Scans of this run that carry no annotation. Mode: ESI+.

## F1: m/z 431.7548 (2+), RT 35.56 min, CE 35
248.247 4
317.912 11
366.307 10
366.951 5
372.400 7
375.438 89
381.424 6
400.942 8
422.983 100
502.208 6
524.416 8
615.345 30
616.490 5
634.548 5
652.452 21
653.504 5
743.462 25
744.450 10
749.484 19
750.489 7

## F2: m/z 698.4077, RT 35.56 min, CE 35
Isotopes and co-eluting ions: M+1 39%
312.229 8
318.253 5
383.290 9
454.348 6
464.406 13
482.312 100
528.303 96
680.450 8

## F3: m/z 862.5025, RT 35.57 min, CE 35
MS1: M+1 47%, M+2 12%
389.267 8
405.363 5
474.368 8
501.010 5
502.215 30
524.408 10
587.496 24
597.735 5
598.507 20
615.328 80
634.469 5
635.424 4
652.512 9
743.450 100
749.532 6
800.679 5
808.500 10
844.538 83

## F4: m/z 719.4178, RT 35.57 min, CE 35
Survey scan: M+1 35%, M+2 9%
342.163 13
360.141 100
614.236 8

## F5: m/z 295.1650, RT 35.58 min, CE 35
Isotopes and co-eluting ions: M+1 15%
136.046 100
249.139 25
250.093 5
277.094 10
278.064 77

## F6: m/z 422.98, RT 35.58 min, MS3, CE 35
210.982 5
308.796 8
309.479 13
317.742 9
366.246 100
366.896 21
372.526 8
400.828 19
401.474 21
414.471 16

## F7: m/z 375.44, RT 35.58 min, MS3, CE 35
226.115 7
317.656 5
366.449 100

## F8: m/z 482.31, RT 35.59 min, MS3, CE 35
183.181 4
211.037 6
272.107 5
294.116 18
312.257 28
340.268 16
351.101 5
365.220 7
369.154 7
383.282 100
436.195 6
454.370 75
464.254 94

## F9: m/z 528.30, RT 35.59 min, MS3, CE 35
211.124 11
215.149 5
217.115 32
268.252 8
300.093 7
312.278 100
318.228 64
365.288 10
510.404 72

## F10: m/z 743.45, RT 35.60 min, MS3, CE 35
389.134 4
474.352 7
502.394 14
587.379 19
598.488 19
615.428 100

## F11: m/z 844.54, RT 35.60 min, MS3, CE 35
277.114 6
304.197 9
321.291 15
405.213 12
484.496 12
502.401 9
506.365 14
524.293 100
587.257 11
597.402 18
615.333 22
617.451 8
634.412 7
708.564 8
725.513 59
743.469 32
781.483 7
782.582 36
800.514 34
808.569 95
826.523 31
827.559 56

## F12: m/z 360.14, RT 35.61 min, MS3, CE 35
132.011 17
229.126 28
324.316 6
342.147 100

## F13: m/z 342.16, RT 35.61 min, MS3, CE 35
132.050 100
265.589 7
296.075 8
324.170 55

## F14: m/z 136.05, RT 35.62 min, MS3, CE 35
90.945 5
118.888 100

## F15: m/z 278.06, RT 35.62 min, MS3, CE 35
120.924 6
147.072 5
232.044 17
250.078 100
260.170 9

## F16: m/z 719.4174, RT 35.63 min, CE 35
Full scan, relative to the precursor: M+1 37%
342.113 13
360.240 100

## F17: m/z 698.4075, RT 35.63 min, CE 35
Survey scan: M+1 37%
312.227 9
318.192 4
383.306 9
454.243 8
464.297 13
482.273 100
528.314 95
680.449 11

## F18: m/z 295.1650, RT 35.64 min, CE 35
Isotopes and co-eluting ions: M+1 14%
135.976 100
249.115 26
250.097 5
277.088 11
278.080 82

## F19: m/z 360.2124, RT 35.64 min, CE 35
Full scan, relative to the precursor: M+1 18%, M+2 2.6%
131.935 17
133.028 4
211.074 5
229.019 27
230.109 19
325.151 8
342.124 80
343.109 100

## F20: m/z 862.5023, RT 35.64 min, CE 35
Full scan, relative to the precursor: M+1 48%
389.423 6
405.300 7
474.354 8
501.061 5
502.335 42
524.383 11
570.406 4
587.500 32
597.421 5
598.405 23
615.355 94
634.467 4
635.566 6
652.437 8
743.450 100
749.577 6
800.551 6
808.552 10
826.656 5
844.500 97

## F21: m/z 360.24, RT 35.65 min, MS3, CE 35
131.991 12
211.001 4
229.078 23
324.117 6
342.180 100

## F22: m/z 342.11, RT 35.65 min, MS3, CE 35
131.965 100
211.227 6
324.235 18

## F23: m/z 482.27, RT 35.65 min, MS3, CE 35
183.159 7
211.083 10
272.223 6
294.267 15
312.255 32
340.187 17
351.209 4
365.271 9
369.196 6
383.284 93
454.386 59
464.290 100

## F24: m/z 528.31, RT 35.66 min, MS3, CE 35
199.101 6
210.993 11
217.173 29
300.162 12
312.166 100
318.261 51
365.257 5
510.449 75

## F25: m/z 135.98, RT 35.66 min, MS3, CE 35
90.983 7
118.358 6
119.002 100

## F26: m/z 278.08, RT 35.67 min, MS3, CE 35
121.037 10
147.107 7
232.105 23
236.134 8
250.074 100
260.079 10

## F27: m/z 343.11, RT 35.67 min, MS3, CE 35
131.970 85
133.021 59
211.103 10
211.826 7
296.400 5
325.041 100

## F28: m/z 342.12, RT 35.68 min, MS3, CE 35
132.008 100
211.033 12
295.868 8
324.133 71

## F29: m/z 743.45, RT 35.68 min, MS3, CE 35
500.992 5
502.302 20
587.451 17
597.318 4
598.434 17
615.397 100

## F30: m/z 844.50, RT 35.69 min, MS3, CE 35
321.184 11
405.188 5
484.195 6
489.069 4
506.317 10
515.437 7
524.410 96
587.423 14
597.437 5
615.530 18
634.698 6
707.631 7
725.564 25
743.698 24
764.757 5
782.666 50
800.407 28
808.485 100
816.480 7
825.767 5
826.616 28
827.476 34

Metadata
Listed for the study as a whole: food metagenome, blank sample
Instrument: LTQ-FT (Thermo Fisher Scientific)
Sample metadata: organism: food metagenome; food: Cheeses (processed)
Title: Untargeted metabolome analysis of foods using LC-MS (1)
